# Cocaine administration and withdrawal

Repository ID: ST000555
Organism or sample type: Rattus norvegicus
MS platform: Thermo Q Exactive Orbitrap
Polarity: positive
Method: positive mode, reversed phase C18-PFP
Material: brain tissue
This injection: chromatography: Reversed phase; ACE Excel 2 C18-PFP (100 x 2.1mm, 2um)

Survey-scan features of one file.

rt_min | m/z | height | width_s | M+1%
5.44 | 557.3 | 3.4e4 | 5 | -
5.44 | 206.2 | 3.3e4 | 9 | -
5.44 | 553.4 | 3.2e4 | 4 | -
5.44 | 572.0 | 3.1e4 | 8 | -
5.45 | 458.3 | 1.1e5 | 2 | -
5.45 | 419.4 | 5.6e4 | 2 | -
5.45 | 509.5 | 3.5e4 | 5 | -
5.45 | 326.3 | 3.2e4 | 4 | -
5.45 | 542.3 | 1.1e5 | 2 | 53
5.45 | 774.4 | 9.2e4 | 2 | -
5.45 | 996.8 | 5.1e4 | 2 | -
5.45 | 746.5 | 3.7e4 | 4 | -
5.45 | 580.4 | 3.3e4 | 4 | -
5.45 | 694.3 | 3.1e4 | 6 | -
5.46 | 500.3 | 1.4e5 | 2 | 42
5.46 | 377.4 | 1.3e5 | 2 | -
5.46 | 663.4 | 6.7e4 | 5 | -
5.46 | 773.5 | 5.0e4 | 3 | -
5.46 | 567.3 | 4.6e4 | 5 | -
5.46 | 251.2 | 4.6e4 | 6 | -
5.46 | 613.5 | 4.3e4 | 6 | -
5.46 | 265.2 | 3.4e4 | 3 | -
5.46 | 650.2 | 3.2e4 | 2 | -
5.46 | 865.7 | 3.0e4 | 4 | -
5.46 | 605.7 | 1.3e5 | 2 | -
5.46 | 272.4 | 7.5e4 | 2 | -
5.46 | 280.3 | 6.8e4 | 2 | -
5.46 | 264.4 | 6.6e4 | 2 | -
5.46 | 281.3 | 6.4e4 | 2 | -
5.46 | 569.3 | 6.3e4 | 3 | -
5.46 | 469.4 | 5.7e4 | 3 | -
5.46 | 273.3 | 5.3e4 | 2 | -
5.46 | 621.5 | 3.6e4 | 6 | -
5.46 | 289.1 | 3.4e4 | 4 | -
5.46 | 620.5 | 3.4e4 | 7 | -
5.46 | 730.4 | 3.4e4 | 4 | 50
5.46 | 568.3 | 3.1e4 | 9 | -
5.47 | 564.1 | 1.3e5 | 3 | 48
5.47 | 570.4 | 4.0e4 | 3 | 52
5.47 | 508.2 | 3.2e4 | 7 | -
5.47 | 464.5 | 3.2e4 | 6 | -
5.48 | 726.3 | 1.1e5 | 3 | 56
5.48 | 725.5 | 6.7e4 | 3 | -
5.48 | 623.7 | 3.4e4 | 7 | -
5.48 | 448.2 | 3.4e4 | 4 | -
5.48 | 665.3 | 3.9e4 | 6 | -
5.48 | 328.2 | 3.2e4 | 4 | -
5.49 | 294.2 | 7.2e4 | 2 | -
5.49 | 299.3 | 5.4e4 | 2 | -
5.49 | 282.7 | 4.7e4 | 9 | -
5.49 | 429.3 | 3.5e4 | 4 | -
5.49 | 531.3 | 3.3e4 | 2 | -
5.49 | 339.2 | 3.1e4 | 3 | -
5.49 | 499.4 | 3.1e4 | 4 | -
5.50 | 167.1 | 7.1e4 | 5 | -
5.50 | 428.1 | 3.6e4 | 3 | -
5.50 | 96.7 | 1.4e5 | 4 | -
5.50 | 544.1 | 6.3e4 | 2 | -
5.50 | 546.4 | 5.0e4 | 2 | -
5.50 | 517.6 | 3.5e4 | 4 | -
5.50 | 547.5 | 3.3e4 | 4 | -
5.50 | 717.4 | 3.3e4 | 6 | -
5.50 | 591.1 | 3.0e4 | 4 | -
5.51 | 332.2 | 1.2e5 | 2 | -
5.51 | 345.5 | 9.4e4 | 2 | -
5.51 | 329.3 | 8.1e4 | 3 | -
5.51 | 664.3 | 5.3e4 | 8 | -
5.51 | 678.5 | 5.1e4 | 2 | -
5.52 | 425.4 | 1.3e5 | 2 | 32
5.52 | 603.3 | 3.6e4 | 2 | -
5.52 | 394.4 | 3.0e4 | 8 | -
5.52 | 518.3 | 8.7e4 | 2 | 36
5.52 | 454.2 | 8.0e4 | 2 | -
5.52 | 337.3 | 5.5e4 | 2 | -
5.52 | 468.3 | 3.5e4 | 5 | -
5.52 | 476.3 | 3.3e4 | 3 | -
5.52 | 654.5 | 3.0e4 | 3 | -
5.53 | 315.2 | 6.6e4 | 5 | -
5.53 | 331.4 | 6.0e4 | 7 | -
5.53 | 356.2 | 3.7e4 | 4 | -
5.53 | 292.2 | 3.6e4 | 3 | -
5.54 | 463.1 | 4.1e4 | 6 | -
5.54 | 330.2 | 7.6e4 | 4 | -
5.54 | 680.3 | 6.0e4 | 2 | -
5.54 | 442.2 | 4.7e4 | 2 | -
5.54 | 443.3 | 4.3e4 | 4 | -
5.54 | 738.4 | 3.6e4 | 4 | -
5.54 | 914.6 | 3.1e4 | 8 | -
5.54 | 800.9 | 3.0e4 | 4 | -
5.55 | 636.2 | 1.2e5 | 2 | 56
5.55 | 270.4 | 6.9e4 | 2 | -
5.55 | 583.7 | 4.3e4 | 6 | -
5.55 | 641.7 | 4.3e4 | 11 | -
5.55 | 692.3 | 3.8e4 | 2 | 68
5.55 | 685.4 | 3.7e4 | 12 | -
5.55 | 843.1 | 3.1e4 | 3 | -
5.56 | 641.3 | 9.3e4 | 3 | -
5.56 | 677.8 | 7.5e4 | 2 | -
5.56 | 638.2 | 6.8e4 | 5 | -
5.56 | 760.4 | 6.7e4 | 3 | 75
5.56 | 679.1 | 6.2e4 | 2 | -
5.56 | 357.3 | 5.1e4 | 3 | -
5.56 | 846.3 | 4.9e4 | 4 | -
5.56 | 666.1 | 4.5e4 | 4 | -
5.56 | 843.5 | 4.5e4 | 3 | -
5.56 | 657.4 | 4.1e4 | 4 | -
5.56 | 615.4 | 4.0e4 | 2 | -
5.56 | 845.4 | 3.7e4 | 3 | -
5.56 | 499.0 | 3.6e4 | 2 | -
5.56 | 908.8 | 3.2e4 | 8 | -
5.56 | 355.3 | 1.2e5 | 2 | -
5.56 | 730.1 | 9.5e4 | 2 | -
5.56 | 639.2 | 4.6e4 | 6 | -
5.56 | 308.4 | 4.3e4 | 3 | -
5.56 | 649.6 | 3.9e4 | 6 | -
5.56 | 659.1 | 3.3e4 | 4 | -
5.56 | 750.1 | 3.3e4 | 3 | -
5.56 | 550.7 | 3.2e4 | 6 | -
5.57 | 731.6 | 6.0e4 | 2 | -
5.57 | 729.3 | 6.0e4 | 2 | -
5.57 | 635.3 | 4.2e4 | 5 | -
5.57 | 334.3 | 3.5e4 | 2 | -
5.57 | 779.5 | 3.3e4 | 3 | -
5.57 | 465.0 | 3.1e4 | 7 | -
5.57 | 728.6 | 3.0e4 | 5 | -
5.58 | 610.3 | 1.0e5 | 5 | -
5.58 | 335.3 | 9.8e4 | 2 | -
5.58 | 333.2 | 7.6e4 | 3 | -
5.58 | 782.5 | 7.5e4 | 2 | 37
5.58 | 341.2 | 7.2e4 | 2 | -
5.58 | 421.7 | 6.2e4 | 4 | -
5.58 | 449.6 | 5.2e4 | 11 | -
5.58 | 780.5 | 4.8e4 | 2 | -
5.58 | 781.8 | 4.7e4 | 6 | -
5.58 | 336.3 | 4.1e4 | 4 | -
5.58 | 474.8 | 4.0e4 | 4 | -
5.58 | 405.4 | 3.9e4 | 5 | -
5.58 | 364.3 | 3.8e4 | 8 | -
5.58 | 618.7 | 5.3e4 | 2 | -
5.58 | 620.7 | 3.9e4 | 2 | -
5.59 | 474.6 | 4.5e4 | 4 | -
5.59 | 271.3 | 3.7e4 | 6 | -
5.59 | 459.3 | 3.0e4 | 10 | -
5.60 | 360.2 | 5.7e4 | 3 | -
5.60 | 634.3 | 4.5e4 | 5 | -
5.60 | 160.4 | 4.0e4 | 6 | -
5.60 | 576.4 | 3.5e4 | 5 | -
5.61 | 282.5 | 1.2e5 | 2 | -
5.61 | 455.5 | 1.1e5 | 3 | -
5.61 | 256.4 | 8.8e4 | 2 | -
5.61 | 114.2 | 6.5e4 | 4 | -
5.61 | 288.6 | 5.2e4 | 7 | -
5.61 | 495.5 | 4.1e4 | 3 | -
5.61 | 484.4 | 3.8e4 | 4 | -
5.61 | 537.5 | 3.2e4 | 3 | -
5.62 | 490.7 | 3.4e4 | 2 | -
5.62 | 877.5 | 3.1e4 | 11 | -
5.62 | 343.1 | 8.5e4 | 3 | -
5.62 | 332.0 | 5.7e4 | 3 | -
5.62 | 752.3 | 4.6e4 | 3 | -
5.62 | 604.3 | 4.2e4 | 12 | -
5.62 | 489.7 | 4.0e4 | 4 | -
5.62 | 569.2 | 4.0e4 | 4 | -
5.62 | 677.5 | 3.2e4 | 9 | -
5.62 | 382.4 | 3.0e4 | 8 | -
5.63 | 329.3 | 1.1e5 | 2 | -
5.63 | 345.3 | 6.8e4 | 6 | -
5.63 | 363.2 | 6.2e4 | 4 | -
5.63 | 694.6 | 6.2e4 | 3 | -
5.63 | 547.3 | 5.9e4 | 3 | 56
5.63 | 565.2 | 5.3e4 | 2 | -
5.63 | 882.8 | 5.2e4 | 1 | 50
5.63 | 564.5 | 5.1e4 | 2 | -
5.63 | 573.3 | 5.1e4 | 2 | -
5.63 | 553.4 | 4.8e4 | 3 | -
5.63 | 460.3 | 4.2e4 | 6 | -
5.63 | 299.3 | 4.1e4 | 4 | -
5.63 | 919.3 | 3.9e4 | 2 | -
5.63 | 605.3 | 3.7e4 | 3 | -
5.63 | 342.3 | 3.7e4 | 3 | -
5.63 | 603.4 | 3.4e4 | 4 | -
5.63 | 568.3 | 3.4e4 | 5 | -
5.63 | 801.5 | 3.4e4 | 6 | -
5.63 | 647.6 | 3.4e4 | 10 | -
5.63 | 646.5 | 3.1e4 | 3 | -
5.63 | 557.5 | 3.0e4 | 3 | -
5.63 | 465.3 | 3.0e4 | 5 | -
5.64 | 344.3 | 6.7e4 | 3 | -
5.64 | 571.2 | 6.7e4 | 2 | -
5.64 | 593.8 | 6.5e4 | 4 | -
5.64 | 255.1 | 5.5e4 | 2 | -
5.64 | 710.4 | 5.2e4 | 6 | -
5.64 | 552.8 | 5.1e4 | 4 | -
5.64 | 694.0 | 4.7e4 | 3 | -
5.64 | 574.3 | 4.6e4 | 2 | -
5.64 | 864.7 | 4.4e4 | 4 | -
5.64 | 694.8 | 4.3e4 | 3 | -
5.64 | 575.3 | 3.7e4 | 2 | -
5.64 | 892.4 | 3.4e4 | 6 | -
5.64 | 861.5 | 3.4e4 | 2 | 56
